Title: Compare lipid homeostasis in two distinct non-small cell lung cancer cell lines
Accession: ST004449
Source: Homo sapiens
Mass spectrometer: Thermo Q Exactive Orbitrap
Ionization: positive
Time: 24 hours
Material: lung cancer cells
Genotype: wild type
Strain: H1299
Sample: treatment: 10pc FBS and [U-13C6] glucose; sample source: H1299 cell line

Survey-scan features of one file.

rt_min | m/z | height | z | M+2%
12.47 | 712.4909 | 3.6e5 | - | -
12.48 | 715.5746 | 1.3e6 | 1 | -
12.48 | 675.5643 | 6.1e5 | - | -
12.48 | 847.5801 | 5.6e5 | - | -
12.50 | 796.5696 | 8.8e5 | - | -
12.50 | 693.5772 | 7.5e5 | 1 | -
12.50 | 604.5778 | 4.9e5 | - | -
12.51 | 856.5955 | 3.2e6 | 1 | 11
12.51 | 594.5444 | 1.8e6 | 1 | -
12.51 | 824.5844 | 7.1e5 | 1 | 70
12.51 | 698.5560 | 5.0e5 | 1 | -
12.51 | 603.5744 | 3.7e5 | - | -
12.51 | 829.6011 | 3.5e5 | 1 | -
12.51 | 602.5713 | 3.4e5 | - | -
12.52 | 873.6222 | 1.8e6 | 1 | 16
12.52 | 591.5343 | 1.0e6 | 1 | -
12.52 | 810.5252 | 9.5e5 | 1 | -
12.52 | 797.5733 | 8.2e5 | - | -
12.52 | 606.5844 | 4.6e5 | 1 | -
12.52 | 853.5995 | 3.4e5 | - | -
12.52 | 815.5900 | 2.8e6 | - | -
12.52 | 878.5777 | 1.2e6 | 1 | -
12.52 | 595.5595 | 5.7e5 | - | -
12.52 | 823.5813 | 5.7e5 | - | -
12.52 | 820.5707 | 5.5e5 | 1 | -
12.52 | 750.5646 | 4.5e5 | 1 | -
12.52 | 605.5811 | 4.0e5 | - | -
12.53 | 816.5936 | 2.8e6 | - | -
12.53 | 814.5870 | 2.4e6 | - | -
12.53 | 811.5785 | 2.3e6 | 1 | 93
12.53 | 815.5525 | 2.2e6 | 1 | 31
12.53 | 821.6113 | 2.0e6 | - | -
12.53 | 854.5695 | 1.3e6 | 1 | -
12.53 | 795.5655 | 1.1e6 | - | -
12.53 | 916.5904 | 9.0e5 | 1 | 65
12.53 | 834.5253 | 7.5e5 | 1 | -
12.53 | 933.6163 | 6.7e5 | 1 | 72
12.53 | 822.5779 | 6.2e5 | - | -
12.53 | 655.5570 | 6.0e5 | - | -
12.53 | 913.5803 | 6.0e5 | 1 | 33
12.53 | 858.5254 | 5.5e5 | - | -
12.53 | 827.5938 | 4.7e5 | 1 | -
12.53 | 667.5971 | 4.0e5 | - | -
12.53 | 826.5356 | 3.8e5 | - | -
12.54 | 656.5599 | 2.1e6 | 1 | 64
12.54 | 724.5583 | 1.7e6 | - | -
12.54 | 653.5499 | 1.6e6 | 1 | -
12.54 | 666.5942 | 4.9e5 | - | -
12.54 | 670.6070 | 3.4e5 | - | -
12.55 | 564.4287 | 1.5e6 | 1 | -
12.55 | 682.5752 | 3.8e5 | 1 | 108
12.56 | 727.5675 | 3.2e6 | - | -
12.56 | 822.6151 | 1.0e6 | - | -
12.56 | 826.5583 | 5.7e5 | 1 | -
12.56 | 664.5870 | 3.4e5 | - | -
12.56 | 665.5909 | 3.3e5 | - | -
12.57 | 823.6187 | 1.0e6 | 1 | 53
12.57 | 930.6113 | 7.6e5 | - | -
12.57 | 668.6001 | 4.3e5 | - | -
12.57 | 830.5510 | 3.4e5 | - | -
12.57 | 1092.8870 | 3.2e5 | 1 | -
12.58 | 792.5931 | 3.3e6 | - | -
12.58 | 782.5599 | 2.1e6 | - | -
12.58 | 923.6371 | 1.1e6 | 1 | -
12.58 | 688.5272 | 6.0e5 | 1 | -
12.58 | 928.5928 | 5.3e5 | 1 | -
12.58 | 691.5744 | 4.3e5 | 1 | -
12.58 | 648.5872 | 3.3e5 | - | -
12.59 | 790.5864 | 3.0e6 | - | -
12.59 | 788.5798 | 2.5e6 | - | -
12.59 | 787.5769 | 1.6e6 | - | -
12.59 | 779.5529 | 1.3e6 | - | -
12.59 | 765.5166 | 5.4e5 | 1 | -
12.59 | 798.5246 | 3.8e5 | - | -
12.59 | 775.5499 | 3.2e5 | - | -
12.59 | 766.5863 | 3.2e6 | - | -
12.59 | 789.5832 | 2.7e6 | - | -
12.59 | 745.5502 | 2.2e6 | 1 | -
12.59 | 797.6095 | 1.4e6 | 1 | 24
12.59 | 803.5561 | 1.0e6 | - | -
12.59 | 802.5345 | 5.2e5 | 1 | -
12.59 | 931.6154 | 4.3e5 | - | -
12.60 | 765.5831 | 2.8e6 | - | -
12.60 | 764.5797 | 2.4e6 | - | -
12.60 | 773.6096 | 1.5e6 | 1 | 33
12.60 | 722.5628 | 1.4e6 | - | -
12.60 | 762.5061 | 1.4e6 | 1 | 17
12.60 | 763.5762 | 1.3e6 | - | -
12.60 | 622.5664 | 4.4e5 | 1 | -
12.60 | 774.5466 | 3.8e5 | - | -
12.61 | 783.5798 | 1.1e6 | - | -
12.61 | 778.5341 | 4.3e5 | - | -
12.62 | 644.5600 | 3.4e5 | 1 | -
12.63 | 595.5587 | 8.9e5 | - | -
12.63 | 790.5612 | 7.9e5 | - | -
12.63 | 680.5149 | 5.4e5 | - | -
12.63 | 844.5791 | 4.3e5 | - | -
12.64 | 777.5460 | 2.6e6 | 1 | -
12.64 | 768.5782 | 2.0e6 | 1 | -
12.64 | 636.4954 | 1.4e6 | 1 | 33
12.64 | 889.5792 | 1.3e6 | - | -
12.64 | 841.5682 | 1.1e6 | - | -
12.64 | 746.5328 | 1.1e6 | - | -
12.64 | 642.5940 | 1.0e6 | - | -
12.64 | 639.5840 | 1.0e6 | - | -
12.64 | 747.5362 | 9.5e5 | - | -
12.64 | 643.5972 | 8.7e5 | - | -
12.64 | 864.6392 | 7.2e5 | 1 | 25
12.64 | 1426.1355 | 7.1e5 | 1 | 39
12.64 | 752.5521 | 7.0e5 | - | -
12.64 | 891.5862 | 6.4e5 | - | -
12.64 | 744.5259 | 6.0e5 | - | -
12.64 | 637.5764 | 5.7e5 | - | -
12.64 | 745.5297 | 5.4e5 | - | -
12.64 | 741.6099 | 4.1e5 | - | -
12.64 | 641.5124 | 3.9e5 | 1 | 53
12.64 | 639.5054 | 3.7e5 | - | -
12.64 | 899.6134 | 3.7e5 | - | -
12.64 | 540.5028 | 3.7e5 | 1 | -
12.64 | 745.6241 | 3.5e5 | - | -
12.64 | 747.6287 | 3.1e5 | - | -
12.65 | 728.6574 | 3.2e6 | - | -
12.65 | 1406.1414 | 2.9e6 | 1 | 44
12.65 | 748.5384 | 1.6e6 | 1 | 88
12.65 | 735.5896 | 1.5e6 | - | -
12.65 | 878.5686 | 1.5e6 | 1 | 16
12.65 | 631.5568 | 1.4e6 | - | -
12.65 | 906.6093 | 1.4e6 | 1 | 35
12.65 | 909.6163 | 1.1e6 | 1 | -
12.65 | 644.6004 | 1.1e6 | 1 | 69
12.65 | 739.6015 | 6.8e5 | - | -
12.65 | 849.5962 | 4.7e5 | - | -
12.65 | 733.6743 | 4.2e5 | - | -
12.65 | 1429.2196 | 4.2e5 | 1 | -
12.65 | 741.5302 | 3.9e5 | - | -
12.65 | 901.6210 | 3.6e5 | - | -
12.66 | 634.5665 | 1.6e6 | 1 | -
12.66 | 904.6319 | 4.6e5 | 1 | -
12.66 | 848.5920 | 4.4e5 | - | -
12.66 | 892.5893 | 1.4e6 | 1 | 46
12.66 | 640.5870 | 1.1e6 | - | -
12.66 | 690.5432 | 9.8e5 | - | -
12.66 | 741.5150 | 9.4e5 | 1 | -
12.66 | 638.5810 | 7.8e5 | - | -
12.66 | 738.6016 | 6.0e5 | - | -
12.66 | 843.5751 | 5.5e5 | - | -
12.66 | 753.5560 | 5.2e5 | 1 | 41
12.67 | 630.5542 | 2.0e6 | - | -
12.67 | 633.5630 | 1.9e6 | - | -
12.67 | 641.5907 | 9.4e5 | - | -
12.67 | 881.5779 | 9.3e5 | 1 | -
12.67 | 736.5933 | 8.1e5 | - | -
12.67 | 636.5739 | 6.2e5 | - | -
12.67 | 900.6205 | 4.6e5 | - | -
12.67 | 1428.2172 | 3.6e5 | - | -
12.67 | 743.6177 | 3.6e5 | - | -
12.68 | 831.5898 | 2.7e6 | 1 | 16
12.68 | 594.5844 | 2.0e6 | 1 | -
12.68 | 864.5740 | 1.5e6 | - | -
12.68 | 591.5742 | 1.3e6 | - | -
12.68 | 593.5810 | 1.3e6 | - | -
12.68 | 604.6181 | 8.9e5 | 1 | -
12.68 | 589.5675 | 8.7e5 | - | -
12.68 | 600.6048 | 8.4e5 | - | -
12.68 | 601.6076 | 7.3e5 | - | -
12.68 | 588.5641 | 7.3e5 | - | -
12.68 | 599.6013 | 6.5e5 | - | -
12.68 | 850.5993 | 5.3e5 | - | -
12.68 | 587.5613 | 5.3e5 | - | -
12.68 | 610.6384 | 4.7e5 | - | -
12.68 | 661.5268 | 4.5e5 | - | -
12.68 | 693.5524 | 4.4e5 | - | -
12.68 | 856.6191 | 4.0e5 | - | -
12.68 | 738.5419 | 4.0e5 | - | -
12.68 | 640.5082 | 3.6e5 | - | -
12.69 | 582.5440 | 2.5e6 | 1 | -
12.69 | 592.5778 | 2.0e6 | - | -
12.69 | 590.5712 | 1.6e6 | - | -
12.69 | 596.5906 | 1.6e6 | 1 | -
12.69 | 737.5957 | 1.3e6 | - | -
12.69 | 579.5340 | 1.3e6 | 1 | 26
12.69 | 818.5951 | 1.2e6 | - | -
12.69 | 602.6113 | 1.0e6 | - | -
12.69 | 598.5976 | 9.0e5 | - | -
12.69 | 606.6246 | 9.0e5 | 1 | 60
12.69 | 584.5506 | 8.5e5 | - | -
12.69 | 603.6142 | 8.5e5 | - | -
12.69 | 852.6064 | 6.2e5 | 1 | 73
12.69 | 585.5543 | 5.4e5 | - | -
12.69 | 906.6359 | 4.2e5 | - | -
12.69 | 502.5106 | 3.5e5 | - | -
12.70 | 835.6208 | 1.7e6 | 1 | 18
12.70 | 695.6292 | 1.2e6 | 1 | -
12.70 | 776.5791 | 1.0e6 | - | -
12.70 | 842.5725 | 7.6e5 | - | -
12.70 | 532.5485 | 6.7e5 | 1 | -
12.70 | 691.5466 | 5.7e5 | - | -
12.70 | 586.5575 | 4.8e5 | - | -
12.70 | 550.5588 | 3.9e5 | - | -
12.70 | 534.5553 | 3.8e5 | - | -
